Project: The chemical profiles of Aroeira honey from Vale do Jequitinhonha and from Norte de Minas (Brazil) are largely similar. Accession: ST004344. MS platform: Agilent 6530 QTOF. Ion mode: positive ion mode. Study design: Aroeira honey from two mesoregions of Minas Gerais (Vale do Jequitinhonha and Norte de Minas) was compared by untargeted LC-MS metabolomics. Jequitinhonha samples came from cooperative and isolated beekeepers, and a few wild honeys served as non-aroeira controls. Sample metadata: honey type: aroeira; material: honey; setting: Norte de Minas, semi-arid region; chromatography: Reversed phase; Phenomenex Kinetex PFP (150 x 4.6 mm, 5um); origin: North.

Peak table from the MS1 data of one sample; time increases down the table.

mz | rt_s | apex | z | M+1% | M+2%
365.103 | 452 | 1.6e3 | - | - | -
176.069 | 452 | 1.2e3 | - | - | -
146.060 | 453 | 2.3e3 | - | - | -
225.110 | 453 | 1.0e3 | - | - | -
322.201 | 453 | 3.8e3 | - | - | -
313.128 | 453 | 3.2e3 | - | - | -
382.149 | 453 | 1.5e3 | - | - | -
308.111 | 453 | 1.1e3 | - | - | -
122.067 | 454 | 9.8e2 | - | - | -
135.080 | 454 | 9.8e2 | - | - | -
367.100 | 454 | 3.9e3 | 1 | 22 | -
309.097 | 454 | 3.8e3 | - | - | -
167.034 | 454 | 1.5e3 | - | - | -
350.124 | 454 | 1.2e3 | - | - | -
327.107 | 454 | 1.2e3 | - | - | -
140.961 | 454 | 1.1e3 | - | - | -
545.128 | 454 | 1.1e3 | - | - | -
135.044 | 454 | 1.0e3 | - | - | -
137.059 | 455 | 2.4e3 | - | - | -
165.054 | 455 | 1.9e3 | - | - | -
310.092 | 455 | 1.9e3 | - | - | -
502.192 | 455 | 1.8e3 | - | - | -
111.045 | 455 | 1.5e3 | - | - | -
391.204 | 455 | 1.1e3 | - | - | -
281.102 | 455 | 1.2e3 | - | - | -
591.121 | 455 | 9.6e2 | - | - | -
109.066 | 456 | 1.3e3 | - | - | -
164.071 | 456 | 1.0e3 | - | - | -
134.942 | 456 | 1.0e3 | - | - | -
243.940 | 456 | 9.8e2 | - | - | -
174.991 | 456 | 9.7e2 | - | - | -
136.075 | 456 | 4.2e3 | - | - | -
170.996 | 456 | 1.5e3 | - | - | -
350.120 | 456 | 1.2e3 | - | - | -
351.081 | 456 | 1.1e3 | - | - | -
216.980 | 456 | 1.0e3 | - | - | -
542.185 | 456 | 1.0e3 | - | - | -
441.299 | 457 | 1.3e3 | - | - | -
414.270 | 457 | 2.6e3 | - | - | -
202.086 | 458 | 1.2e3 | - | - | -
227.127 | 458 | 1.1e3 | - | - | -
134.096 | 458 | 1.8e3 | - | - | -
152.904 | 458 | 1.7e3 | - | - | -
341.264 | 458 | 1.3e3 | - | - | -
419.315 | 458 | 1.0e3 | - | - | -
263.236 | 458 | 9.7e2 | - | - | -
353.302 | 459 | 2.0e3 | - | - | -
441.801 | 459 | 1.7e3 | - | - | -
341.267 | 459 | 1.6e3 | - | - | -
313.179 | 459 | 1.4e3 | - | - | -
392.289 | 459 | 1.3e3 | - | - | -
250.087 | 459 | 1.1e3 | - | - | -
109.943 | 459 | 1.1e3 | - | - | -
329.172 | 459 | 2.6e3 | - | - | -
273.185 | 459 | 1.8e3 | - | - | -
394.300 | 459 | 1.2e3 | - | - | -
271.206 | 459 | 9.6e2 | - | - | -
291.134 | 460 | 3.0e3 | - | - | -
325.271 | 460 | 1.6e3 | - | - | -
398.182 | 460 | 1.2e3 | - | - | -
127.073 | 460 | 1.2e3 | - | - | -
445.795 | 460 | 1.0e3 | - | - | -
381.142 | 460 | 3.8e3 | - | - | -
133.066 | 460 | 1.3e3 | - | - | -
371.315 | 460 | 1.2e3 | - | - | -
120.907 | 460 | 1.1e3 | - | - | -
141.959 | 461 | 1.4e3 | - | - | -
194.120 | 461 | 1.1e3 | - | - | -
334.130 | 461 | 1.5e3 | - | - | -
303.149 | 462 | 1.4e3 | - | - | -
255.270 | 462 | 1.3e3 | - | - | -
294.134 | 462 | 4.3e3 | 1 | 21 | -
165.102 | 462 | 4.0e3 | 1 | 16 | -
281.136 | 463 | 1.6e3 | - | - | -
265.026 | 463 | 1.6e3 | - | - | -
402.112 | 463 | 1.4e3 | - | - | -
135.079 | 463 | 1.2e3 | - | - | -
389.177 | 463 | 1.3e3 | - | - | -
402.115 | 463 | 1.3e3 | - | - | -
162.089 | 463 | 1.1e3 | - | - | -
243.943 | 463 | 1.1e3 | - | - | -
367.101 | 464 | 4.1e3 | 1 | 26 | -
221.137 | 464 | 4.1e3 | - | - | -
427.159 | 464 | 1.3e3 | - | - | -
365.109 | 464 | 1.3e3 | - | - | -
175.087 | 464 | 1.3e3 | - | - | -
461.154 | 464 | 1.1e3 | - | - | -
313.179 | 464 | 1.0e3 | - | - | -
312.144 | 465 | 2.9e3 | - | - | -
265.023 | 465 | 1.7e3 | - | - | -
128.144 | 465 | 1.4e3 | - | - | -
261.178 | 465 | 9.7e2 | - | - | -
162.056 | 465 | 4.2e3 | 1 | 18 | -
134.893 | 465 | 1.5e3 | - | - | -
140.957 | 465 | 1.2e3 | - | - | -
144.102 | 465 | 1.0e3 | - | - | -
313.174 | 466 | 1.6e3 | - | - | -
126.968 | 466 | 1.3e3 | - | - | -
313.123 | 466 | 1.1e3 | - | - | -
287.062 | 466 | 1.0e3 | - | - | -
